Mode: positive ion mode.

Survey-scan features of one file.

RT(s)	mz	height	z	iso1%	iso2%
691	559.181	1.5e1	-	-	-
691	128.954	3.3e1	-	-	-
691	354.278	3.2e1	-	-	-
691	154.992	2.3e1	-	-	-
691	111.987	1.1e1	-	-	-
692	489.245	2.2e1	-	-	-
692	259.209	1.7e1	-	-	-
692	113.013	1.6e1	-	-	-
692	619.267	1.7e1	-	-	-
692	560.183	1.0e1	-	-	-
693	337.277	3.9e1	-	-	-
693	558.173	2.0e1	-	-	-
693	561.176	1.9e1	-	-	-
694	559.162	1.7e1	-	-	-
694	635.198	1.7e1	-	-	-
694	111.983	1.1e1	-	-	-
694	982.537	1.0e1	-	-	-
694	471.147	1.7e1	-	-	-
695	505.256	2.6e1	-	-	-
695	259.205	2.0e1	-	-	-
695	561.189	2.0e1	-	-	-
695	508.272	1.6e1	-	-	-
695	334.241	1.6e1	-	-	-
695	288.637	1.5e1	-	-	-
696	337.269	4.2e1	-	-	-
696	261.221	3.4e1	-	-	-
696	452.246	3.1e1	-	-	-
696	300.977	1.0e1	-	-	-
696	529.256	3.7e1	-	-	-
696	412.207	2.6e1	-	-	-
696	112.517	2.0e1	-	-	-
696	287.630	1.7e1	-	-	-
696	309.211	1.1e1	-	-	-
697	144.984	9.2e0	-	-	-
697	269.177	9.1e0	-	-	-
698	261.224	3.5e1	-	-	-
699	115.967	2.3e1	-	-	-
699	489.258	1.5e1	-	-	-
699	497.319	1.5e1	-	-	-
699	112.964	1.3e1	-	-	-
699	580.280	3.1e1	-	-	-
699	241.881	1.3e1	-	-	-
699	539.303	1.1e1	-	-	-
699	159.969	1.0e1	-	-	-
699	158.002	1.0e1	-	-	-
700	113.965	5.1e1	-	-	-
700	635.208	2.2e1	1	36	-
701	633.198	1.5e1	-	-	-
701	354.278	4.8e1	-	-	-
701	112.519	1.9e1	-	-	-
701	154.993	1.4e1	-	-	-
701	243.218	1.1e1	-	-	-
702	261.222	3.5e1	-	-	-
702	497.311	1.6e1	-	-	-
702	138.985	1.2e1	-	-	-
702	140.962	9.7e0	-	-	-
703	141.965	4.5e1	-	-	-
705	337.273	4.3e1	-	-	-
705	489.256	2.4e1	-	-	-
705	115.965	2.4e1	-	-	-
706	165.991	1.5e1	-	-	-
706	454.297	1.0e1	-	-	-
707	130.967	2.3e1	-	-	-
707	338.282	1.2e1	-	-	-
708	184.987	3.4e1	-	-	-
708	507.274	1.8e1	-	-	-
708	279.235	4.0e1	-	-	-
709	143.962	2.8e1	-	-	-
709	619.292	2.2e1	-	-	-
709	101.075	1.7e1	-	-	-
709	141.963	4.9e1	-	-	-
710	433.230	1.4e1	-	-	-
710	128.953	2.6e1	-	-	-
710	137.966	1.1e1	-	-	-
711	111.986	1.6e1	-	-	-
711	125.975	1.0e1	-	-	-
711	101.071	9.1e0	-	-	-
711	520.328	9.1e0	-	-	-
711	471.254	1.8e1	-	-	-
711	101.008	1.2e1	-	-	-
712	529.258	1.5e1	-	-	-
712	112.963	1.2e1	-	-	-
713	154.990	1.8e1	-	-	-
713	100.013	1.1e1	-	-	-
714	111.520	3.7e1	-	-	-
714	184.989	3.4e1	-	-	-
715	433.236	1.5e1	-	-	-
715	336.256	1.1e1	-	-	-
716	128.954	2.4e1	-	-	-
716	113.016	2.0e1	-	-	-
716	258.893	1.1e1	-	-	-
717	241.891	2.1e1	-	-	-
717	184.986	3.3e1	-	-	-
718	113.964	4.1e1	-	-	-
718	507.265	2.6e1	-	-	-
718	113.017	1.9e1	-	-	-
718	145.957	1.4e1	-	-	-
718	117.961	1.4e1	-	-	-
719	112.517	2.2e1	-	-	-
719	336.260	1.9e1	-	-	-
720	141.960	4.3e1	-	-	-
720	529.251	2.4e1	-	-	-
720	261.222	1.1e1	-	-	-
721	143.964	2.9e1	-	-	-
721	471.259	2.2e1	-	-	-
721	241.887	1.8e1	-	-	-
721	165.990	1.5e1	-	-	-
722	156.993	1.1e1	-	-	-
722	117.965	1.0e1	-	-	-
723	130.970	1.7e1	-	-	-
723	619.292	9.1e0	-	-	-
723	182.972	2.7e1	-	-	-
725	186.963	2.9e1	-	-	-
725	143.961	2.7e1	-	-	-
725	101.073	1.1e1	-	-	-
725	445.314	2.3e1	-	-	-
725	112.963	1.4e1	-	-	-
725	158.005	1.4e1	-	-	-
725	117.962	1.3e1	-	-	-
726	579.306	2.5e1	-	-	-
726	597.295	1.8e1	-	-	-
726	140.958	9.1e0	-	-	-
726	243.885	1.2e1	-	-	-
727	313.236	2.1e1	-	-	-
728	380.332	1.3e1	-	-	-
728	357.262	3.0e1	-	-	-
728	137.969	1.0e1	-	-	-
728	436.271	9.6e0	-	-	-
729	113.016	2.5e1	-	-	-
729	100.013	1.8e1	-	-	-
730	498.346	2.5e1	-	-	-
731	184.984	3.2e1	-	-	-
731	130.966	1.2e1	-	-	-
732	141.964	5.0e1	1	16	-
732	115.967	2.8e1	-	-	-
733	117.960	1.5e1	-	-	-
733	154.991	1.5e1	-	-	-
733	111.981	1.2e1	-	-	-
734	142.989	1.3e1	-	-	-
734	182.968	2.4e1	-	-	-
735	518.327	1.7e1	-	-	-
735	579.300	4.1e1	-	-	-
735	277.187	2.7e1	-	-	-
735	140.956	1.0e1	-	-	-
736	140.963	1.0e1	-	-	-
736	112.962	1.1e1	-	-	-
736	480.308	1.0e1	-	-	-
737	156.988	1.3e1	-	-	-
737	101.073	1.2e1	-	-	-
738	184.987	3.5e1	-	-	-
738	523.356	2.7e1	-	-	-
739	145.961	1.0e1	-	-	-
740	100.012	1.4e1	-	-	-
740	117.962	1.0e1	-	-	-
741	335.263	1.4e1	-	-	-
741	137.968	1.2e1	-	-	-
742	143.964	4.1e1	-	-	-
742	125.973	1.3e1	-	-	-
743	223.991	1.7e1	-	-	-
743	141.985	2.6e1	-	-	-
743	101.071	1.8e1	-	-	-
744	165.990	1.6e1	-	-	-
744	141.962	4.7e1	-	-	-
745	184.990	3.1e1	-	-	-
745	154.994	1.8e1	-	-	-
745	140.959	1.1e1	-	-	-
747	101.009	1.0e1	-	-	-
748	110.019	3.4e1	-	-	-
749	101.071	1.5e1	-	-	-
751	112.518	2.7e1	-	-	-
752	523.365	3.6e1	-	-	-
752	165.986	1.9e1	-	-	-
752	156.989	1.3e1	-	-	-
753	128.955	1.8e1	-	-	-
753	114.015	9.1e0	-	-	-
753	101.071	1.5e1	-	-	-
755	163.992	1.0e1	-	-	-
755	130.965	1.4e1	-	-	-
755	112.967	1.2e1	-	-	-
756	141.986	2.5e1	-	-	-
756	140.954	1.0e1	-	-	-
756	124.960	1.0e1	-	-	-
757	137.971	1.5e1	-	-	-
758	223.988	1.8e1	-	-	-
759	113.015	2.0e1	-	-	-
759	154.969	1.2e1	-	-	-
760	184.988	4.4e1	-	-	-
760	301.143	2.3e1	-	-	-
760	158.009	1.6e1	-	-	-
760	113.018	2.3e1	-	-	-
761	149.026	3.3e1	-	-	-
761	186.959	2.5e1	-	-	-
761	130.970	1.4e1	-	-	-
762	125.967	1.6e1	-	-	-
762	137.965	1.4e1	-	-	-
763	143.963	4.3e1	-	-	-
763	178.994	1.0e1	-	-	-
764	128.955	2.1e1	-	-	-
764	137.970	1.7e1	-	-	-
765	101.508	9.2e0	-	-	-
